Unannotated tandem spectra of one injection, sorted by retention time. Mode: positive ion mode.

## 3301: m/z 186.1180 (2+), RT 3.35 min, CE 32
80.946: I = 2
84.044: I = 38
84.081: I = 10
86.097: I = 13
96.044: I = 4
97.029: I = 4
98.060: I = 4
124.040: I = 3
126.055: I = 100
126.076: I = 3
129.103: I = 27
138.055: I = 15
140.070: I = 3
144.065: I = 22
168.066: I = 7
171.996: I = 2
172.994: I = 8
240.137: I = 3
371.409: I = 2

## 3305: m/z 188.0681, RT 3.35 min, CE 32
103.895: I = 4
188.068: I = 100

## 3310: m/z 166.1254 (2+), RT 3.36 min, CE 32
103.054: I = 3
120.081: I = 100
121.084: I = 7
131.049: I = 4

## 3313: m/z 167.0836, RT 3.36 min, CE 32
104.058: I = 3
120.081: I = 16
121.084: I = 100
132.053: I = 4

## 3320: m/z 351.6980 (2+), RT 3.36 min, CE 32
70.065: I = 7
84.044: I = 22
86.096: I = 8
102.055: I = 12
112.087: I = 5
166.114: I = 4
175.119: I = 5
195.078: I = 4
222.656: I = 7
230.637: I = 5
268.635: I = 3
286.154: I = 10
286.646: I = 6
287.180: I = 9
288.204: I = 3
295.156: I = 45
295.659: I = 9
313.168: I = 6
313.667: I = 3
342.694: I = 8
343.186: I = 9
351.698: I = 100

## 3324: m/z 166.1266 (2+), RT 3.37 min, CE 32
103.054: I = 3
120.081: I = 100
131.049: I = 4

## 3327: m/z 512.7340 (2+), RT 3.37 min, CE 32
84.081: I = 10
95.061: I = 8
110.071: I = 79
129.103: I = 11
136.089: I = 16
164.082: I = 7
195.087: I = 7
210.051: I = 16
221.104: I = 8
319.142: I = 7
347.010: I = 4
386.204: I = 13
400.205: I = 14
400.701: I = 5
409.210: I = 13
481.735: I = 6
482.230: I = 4
490.738: I = 100
491.240: I = 47
506.235: I = 6
662.330: I = 5
718.822: I = 6

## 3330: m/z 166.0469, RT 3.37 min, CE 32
103.054: I = 3
120.081: I = 100
131.049: I = 3

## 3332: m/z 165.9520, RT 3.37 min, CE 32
103.054: I = 3
120.081: I = 100
131.049: I = 3

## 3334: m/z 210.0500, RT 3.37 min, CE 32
117.988: I = 1
164.057: I = 1
192.051: I = 1
210.050: I = 100

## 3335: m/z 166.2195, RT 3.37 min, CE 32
103.054: I = 3
120.081: I = 100
131.049: I = 3

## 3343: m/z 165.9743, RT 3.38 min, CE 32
103.054: I = 4
120.081: I = 100
131.049: I = 3

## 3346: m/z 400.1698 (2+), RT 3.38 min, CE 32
70.065: I = 100
87.055: I = 14
88.039: I = 19
98.023: I = 11
112.087: I = 10
113.071: I = 9
116.071: I = 63
140.034: I = 13
141.066: I = 9
157.061: I = 8
196.060: I = 8
255.111: I = 9
272.136: I = 5
312.621: I = 5
321.136: I = 5
348.141: I = 9
377.652: I = 6
386.211: I = 10
501.244: I = 14
581.217: I = 7
624.243: I = 5
641.262: I = 5

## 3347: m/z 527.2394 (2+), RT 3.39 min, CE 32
84.044: I = 8
86.096: I = 45
87.055: I = 19
88.039: I = 37
110.071: I = 40
141.102: I = 12
155.118: I = 21
183.113: I = 24
200.139: I = 100
201.142: I = 8
211.108: I = 10
213.098: I = 32
221.103: I = 8
226.081: I = 8
228.134: I = 33
324.138: I = 8
527.245: I = 13
584.244: I = 12
712.304: I = 9
826.345: I = 35
827.344: I = 13
949.419: I = 8

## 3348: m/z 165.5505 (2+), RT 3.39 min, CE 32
103.054: I = 2
120.081: I = 100
131.049: I = 3

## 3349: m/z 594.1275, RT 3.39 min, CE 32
210.050: I = 100
211.052: I = 2
407.066: I = 4
594.127: I = 14

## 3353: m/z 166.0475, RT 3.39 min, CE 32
103.054: I = 3
120.081: I = 100
131.049: I = 3

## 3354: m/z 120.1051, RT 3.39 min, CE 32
91.054: I = 7
93.070: I = 27
103.054: I = 100
118.065: I = 3

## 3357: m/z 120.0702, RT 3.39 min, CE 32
91.054: I = 8
93.070: I = 30
103.054: I = 100
118.065: I = 3

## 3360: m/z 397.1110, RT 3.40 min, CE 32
210.050: I = 100

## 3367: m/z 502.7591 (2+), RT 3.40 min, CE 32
70.065: I = 4
84.044: I = 2
86.096: I = 3
102.055: I = 3
112.087: I = 3
116.071: I = 10
143.081: I = 5
161.092: I = 6
171.076: I = 3
189.088: I = 4
210.051: I = 3
271.164: I = 3
279.677: I = 3
335.684: I = 3
380.193: I = 4
389.198: I = 3
445.739: I = 9
446.242: I = 3
458.253: I = 6
494.247: I = 40
494.747: I = 14
502.760: I = 100

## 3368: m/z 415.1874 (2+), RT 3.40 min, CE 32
84.044: I = 36
84.081: I = 48
96.044: I = 13
101.071: I = 17
102.055: I = 46
124.039: I = 17
129.102: I = 100
134.044: I = 28
141.066: I = 65
159.077: I = 78
187.071: I = 37
226.118: I = 43
239.151: I = 14
240.134: I = 34
254.112: I = 17
262.140: I = 53
337.150: I = 48
373.172: I = 21
406.179: I = 12
412.179: I = 19
415.186: I = 17
643.306: I = 27

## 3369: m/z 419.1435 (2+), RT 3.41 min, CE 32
70.065: I = 29
84.044: I = 18
88.039: I = 9
110.071: I = 16
136.076: I = 18
195.076: I = 17
251.037: I = 10
254.124: I = 63
267.040: I = 17
269.044: I = 10
282.106: I = 18
282.600: I = 15
310.082: I = 33
336.094: I = 10
339.614: I = 11
340.113: I = 9
370.613: I = 12
388.142: I = 69
388.642: I = 22
397.148: I = 100
397.647: I = 25
419.149: I = 30

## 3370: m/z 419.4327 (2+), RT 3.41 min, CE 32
70.065: I = 47
84.045: I = 28
88.039: I = 19
110.072: I = 22
136.077: I = 13
140.082: I = 14
182.083: I = 14
195.077: I = 23
251.043: I = 13
254.124: I = 71
267.039: I = 22
269.048: I = 13
282.105: I = 30
282.600: I = 18
310.084: I = 48
339.617: I = 14
348.626: I = 13
388.141: I = 88
388.644: I = 26
397.148: I = 100
397.652: I = 31
407.097: I = 13

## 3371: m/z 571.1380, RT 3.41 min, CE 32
110.071: I = 36
141.055: I = 30
142.064: I = 24
144.168: I = 24
149.889: I = 22
167.937: I = 17
210.050: I = 26
257.003: I = 19
345.106: I = 20
362.067: I = 69
406.124: I = 59
407.066: I = 100

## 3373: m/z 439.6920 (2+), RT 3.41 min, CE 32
84.045: I = 7
101.070: I = 3
110.071: I = 6
119.049: I = 3
130.050: I = 36
136.051: I = 2
136.076: I = 100
137.079: I = 5
147.049: I = 2
147.076: I = 81
148.081: I = 3
181.098: I = 3
202.085: I = 5
265.118: I = 2
275.102: I = 4
276.085: I = 6
293.113: I = 24
294.116: I = 2
310.140: I = 56
311.144: I = 8
390.703: I = 4
439.690: I = 2

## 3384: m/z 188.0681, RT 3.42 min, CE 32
123.073: I = 19
188.068: I = 100

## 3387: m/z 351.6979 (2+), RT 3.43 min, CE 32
70.065: I = 9
84.044: I = 22
86.097: I = 9
102.055: I = 11
112.087: I = 7
115.087: I = 4
166.114: I = 6
175.119: I = 5
222.656: I = 7
230.634: I = 5
286.150: I = 11
286.646: I = 9
287.179: I = 9
287.675: I = 2
288.204: I = 3
295.156: I = 37
295.657: I = 10
313.170: I = 7
313.667: I = 3
342.693: I = 9
343.186: I = 11
351.698: I = 100

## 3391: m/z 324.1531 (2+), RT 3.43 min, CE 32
70.065: I = 15
72.081: I = 25
84.044: I = 16
88.039: I = 22
102.056: I = 12
112.087: I = 10
127.087: I = 17
130.051: I = 11
142.087: I = 11
148.061: I = 11
157.110: I = 8
169.098: I = 7
187.108: I = 100
188.112: I = 6
215.103: I = 10
239.152: I = 9
241.130: I = 8
259.095: I = 9
415.188: I = 13
416.182: I = 7
433.203: I = 68
434.209: I = 12

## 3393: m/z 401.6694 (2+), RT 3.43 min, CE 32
70.029: I = 20
70.065: I = 100
72.081: I = 11
84.044: I = 23
84.080: I = 10
86.096: I = 17
87.055: I = 45
88.039: I = 28
102.055: I = 15
115.087: I = 12
116.071: I = 82
129.103: I = 12
168.029: I = 11
185.056: I = 29
336.157: I = 20
374.689: I = 21
384.647: I = 11
392.702: I = 55
393.197: I = 13
573.261: I = 30
574.262: I = 11
688.281: I = 12

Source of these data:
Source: Homo sapiens
Acquired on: Thermo Q Exactive HF-X Orbitrap
Sample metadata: material: seminal plasma; birth outcome: Not-live birth; clinical group: normal semen quality; chromatography: Reversed phase; Acquity UPLC HSS T3 C18 (100 x 2.1mm, 1.8um); seminal quality: NSQ
Data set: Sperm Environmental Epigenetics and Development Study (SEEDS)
